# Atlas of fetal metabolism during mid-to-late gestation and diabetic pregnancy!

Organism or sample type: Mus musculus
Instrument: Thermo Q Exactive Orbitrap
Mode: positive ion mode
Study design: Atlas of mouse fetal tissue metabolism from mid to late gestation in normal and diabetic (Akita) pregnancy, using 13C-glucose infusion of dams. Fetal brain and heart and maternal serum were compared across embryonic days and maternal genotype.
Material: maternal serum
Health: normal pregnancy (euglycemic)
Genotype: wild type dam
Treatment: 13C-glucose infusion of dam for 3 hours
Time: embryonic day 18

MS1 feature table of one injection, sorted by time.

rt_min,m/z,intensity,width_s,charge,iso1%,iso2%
11.91,311.034,2.0e4,41,-,-,-
11.91,363.045,1.5e4,14,-,-,-
11.96,257.152,2.0e5,27,1,10,4
11.96,289.052,5.1e4,41,-,-,-
11.96,428.273,1.9e4,24,-,-,-
11.96,345.047,1.7e4,41,-,-,-
11.96,383.101,1.6e4,17,-,-,-
12.02,147.101,1.6e5,17,-,-,-
12.02,147.137,1.5e5,20,-,-,-
12.02,246.180,1.4e5,20,1,13,-
12.02,147.124,1.3e5,24,-,-,-
12.02,267.070,7.9e4,33,-,-,-
12.02,130.125,4.4e4,20,-,-,-
12.02,361.120,4.0e4,33,-,-,-
12.02,130.101,3.4e4,14,-,-,-
12.02,169.153,2.6e4,30,-,-,-
12.02,212.125,2.6e4,17,-,-,-
12.02,279.201,1.7e4,14,-,-,-
12.02,123.055,1.6e4,37,-,-,-
12.02,223.096,1.3e4,42,-,-,-
12.02,413.070,1.2e4,20,-,-,-
12.08,147.136,2.7e5,17,-,-,-
12.08,147.162,1.5e5,24,-,-,-
12.08,147.099,1.3e5,17,-,-,-
12.08,147.122,1.2e5,20,-,-,-
12.08,207.050,8.1e4,33,-,-,-
12.08,130.070,5.9e4,20,-,-,-
12.08,483.286,5.4e4,20,-,-,-
12.08,435.157,5.2e4,30,-,-,-
12.08,130.046,4.7e4,17,-,-,-
12.08,340.188,4.3e4,27,-,-,-
12.08,413.175,4.2e4,24,-,-,-
12.08,74.024,3.3e4,20,-,-,-
12.08,130.091,3.2e4,24,-,-,-
12.08,391.282,3.2e4,397,-,-,-
12.08,505.267,3.2e4,24,-,-,-
12.08,293.163,2.8e4,17,-,-,-
12.08,204.133,2.8e4,17,-,-,-
12.08,555.133,2.8e4,27,-,-,-
12.08,169.070,2.8e4,24,-,-,-
12.08,515.159,2.7e4,20,-,-,-
12.08,527.249,2.7e4,24,-,-,-
12.08,402.162,2.6e4,37,-,-,-
12.08,380.180,2.5e4,27,-,-,-
12.08,391.183,2.3e4,27,-,-,-
12.08,347.073,2.3e4,37,-,-,-
12.08,293.081,2.2e4,17,-,-,-
12.08,457.139,2.2e4,30,-,-,-
12.08,439.201,2.1e4,24,-,-,-
12.08,273.067,2.1e4,30,-,-,-
12.08,385.242,1.4e4,17,-,-,-
12.08,174.127,1.2e4,274,-,-,-
12.13,84.081,3.5e5,13,1,4,-
12.13,337.180,3.1e5,27,1,14,-
12.13,185.068,3.0e5,24,1,6,6
12.13,129.102,2.7e5,20,1,10,-
12.13,359.162,1.2e5,33,1,15,-
12.13,475.167,8.0e4,24,-,-,-
12.13,609.385,6.6e4,13,-,-,-
12.13,112.076,4.5e4,20,-,-,-
12.13,413.163,4.5e4,27,-,-,-
12.13,631.366,3.8e4,17,-,-,-
12.13,212.061,3.7e4,27,-,-,-
12.13,463.279,3.7e4,20,-,-,-
12.13,212.104,3.0e4,30,-,-,-
12.13,131.083,2.9e4,20,-,-,-
12.13,331.172,2.4e4,20,-,-,-
12.13,397.190,2.4e4,17,-,-,-
12.13,212.014,2.3e4,37,-,-,-
12.13,213.094,2.2e4,264,-,-,-
12.13,561.256,2.1e4,20,-,-,-
12.13,212.178,2.1e4,27,-,-,-
12.13,353.154,2.0e4,24,-,-,-
12.13,101.107,1.9e4,13,-,-,-
12.13,474.170,1.7e4,20,-,-,-
12.13,497.149,1.7e4,17,-,-,-
12.13,170.091,1.6e4,24,-,-,-
12.13,195.091,1.4e4,34,-,-,-
12.13,416.026,1.3e4,33,-,-,-
12.13,329.062,1.2e4,27,-,-,-
12.19,174.123,7.5e4,20,-,-,-
12.19,173.109,3.9e4,37,-,-,-
12.19,130.103,3.8e4,24,-,-,-
12.19,317.217,3.4e4,27,-,-,-
12.19,207.091,3.0e4,37,-,-,-
12.19,137.132,2.1e4,387,-,-,-
12.19,375.136,2.0e4,27,-,-,-
12.19,335.185,1.8e4,20,-,-,-
12.19,128.070,1.8e4,99,-,-,-
12.19,325.142,1.7e4,71,-,-,-
12.19,168.068,1.7e4,82,-,-,-
12.19,107.070,1.6e4,71,-,-,-
12.19,319.213,1.5e4,17,-,-,-
12.19,157.122,1.4e4,309,-,-,-
12.19,595.126,1.2e4,27,-,-,-
12.19,365.205,1.1e4,30,-,-,-
12.19,511.151,1.1e4,24,-,-,-
12.24,369.055,4.7e4,34,-,-,-
12.24,447.032,3.4e4,34,-,-,-
12.24,169.117,2.0e4,27,-,-,-
12.24,225.089,2.0e4,30,-,-,-
12.24,744.627,1.8e4,40,-,-,-
12.24,615.118,1.6e4,24,-,-,-
12.30,212.084,2.8e4,34,-,-,-
12.30,212.058,2.0e4,17,-,-,-
12.30,285.068,1.7e4,13,-,-,-
12.30,351.044,1.7e4,34,-,-,-
12.30,525.009,1.6e4,27,-,-,-
12.30,385.027,1.2e4,17,-,-,-
12.30,431.010,1.2e4,33,-,-,-
12.36,212.175,3.1e4,156,-,-,-
12.36,469.013,2.6e4,37,-,-,-
12.36,363.045,2.4e4,17,-,-,-
12.36,153.127,1.1e4,250,-,-,-
12.41,231.068,3.9e4,20,-,-,-
12.41,882.282,1.5e4,20,-,-,-
12.41,146.081,1.5e4,251,-,-,-
12.41,236.072,1.2e4,83,-,-,-
12.46,175.109,1.5e5,30,-,-,-
12.46,212.137,1.1e4,100,-,-,-
12.52,175.058,2.9e5,37,1,9,-
12.52,175.142,2.5e5,30,1,9,-
12.52,175.104,6.7e4,20,-,-,-
12.52,365.187,3.1e4,20,-,-,-
12.52,178.035,1.6e4,381,-,-,-
12.57,175.134,1.3e5,17,-,-,-
12.57,175.140,1.0e5,10,-,-,-
12.57,70.065,7.0e4,17,-,-,-
12.57,175.131,4.5e4,30,-,-,-
12.57,175.137,4.2e4,27,-,-,-
12.57,343.205,3.3e4,20,-,-,-
12.57,317.058,2.9e4,20,-,-,-
12.57,175.153,2.7e4,20,-,-,-
12.57,180.159,2.0e4,257,-,-,-
12.57,223.096,1.9e4,54,-,-,-
12.57,130.050,1.6e4,267,-,-,-
12.57,168.122,1.6e4,247,-,-,-
12.57,277.198,1.6e4,220,-,-,-
12.57,141.113,1.4e4,309,-,-,-
12.57,304.247,1.3e4,251,-,-,-
12.57,172.096,1.3e4,247,-,-,-
12.57,169.133,1.3e4,257,-,-,-
12.57,379.050,1.2e4,17,-,-,-
12.57,217.179,1.2e4,247,-,-,-
12.57,87.079,1.1e4,20,-,-,-
12.57,244.190,9.2e3,243,-,-,-
12.64,386.205,3.0e5,20,1,19,-
12.64,371.211,2.9e5,17,1,17,-
12.64,219.108,1.3e5,24,1,10,-
12.64,178.128,1.3e5,24,1,19,-
12.64,213.074,7.8e4,24,-,-,-
12.64,393.192,7.6e4,17,-,-,-
12.64,295.076,6.3e4,24,-,-,-
12.64,523.340,4.9e4,14,-,-,-
12.64,179.090,4.1e4,24,-,-,-
12.64,235.056,3.9e4,24,-,-,-
12.64,391.051,2.2e4,27,-,-,-
12.64,235.097,2.1e4,20,-,-,-
12.64,157.108,1.7e4,27,-,-,-
12.64,469.187,1.6e4,14,-,-,-
12.64,257.149,1.5e4,69,-,-,-
12.64,73.063,1.4e4,27,-,-,-
12.64,241.064,1.3e4,13,-,-,-
12.64,142.086,1.2e4,250,-,-,-
12.64,166.086,1.2e4,163,-,-,-
12.64,447.345,1.2e4,58,-,-,-
12.64,200.118,1.2e4,17,-,-,-
12.64,389.126,1.2e4,20,-,-,-
12.64,332.184,9.7e3,181,-,-,-
12.64,201.159,8.8e3,237,-,-,-
12.69,175.145,3.5e5,27,1,9,-
12.69,175.094,3.3e5,20,1,10,-
12.69,175.179,3.1e5,20,1,11,-
12.69,219.082,2.2e5,24,1,9,-
12.69,158.092,1.9e5,24,1,8,-
12.69,175.128,1.1e5,24,1,20,-
12.69,201.115,4.7e4,24,-,-,-
12.69,130.097,4.6e4,24,-,-,-
12.69,253.095,2.7e4,30,-,-,-
12.69,259.074,2.3e4,23,-,-,-
12.69,475.037,2.3e4,24,-,-,-
12.69,408.187,2.3e4,20,-,-,-
12.69,198.096,1.9e4,41,-,-,-
12.69,313.074,1.7e4,20,-,-,-
12.69,180.074,1.6e4,20,-,-,-
12.69,673.226,1.4e4,64,-,-,-
12.69,375.079,1.3e4,20,-,-,-
12.69,171.137,1.3e4,79,-,-,-
12.69,220.181,1.3e4,54,-,-,-
12.69,193.133,1.1e4,226,-,-,-
12.69,136.075,8.2e3,230,-,-,-
12.75,175.149,1.1e5,27,-,-,-
12.75,744.723,1.8e4,27,-,-,-
12.75,252.143,1.6e4,250,-,-,-
12.75,141.091,1.5e4,247,-,-,-
12.75,156.101,1.1e4,240,-,-,-
12.75,186.112,9.0e3,237,-,-,-
12.75,200.183,9.0e3,237,-,-,-
12.80,144.982,3.7e4,312,-,-,-
12.80,199.169,1.8e4,384,-,-,-
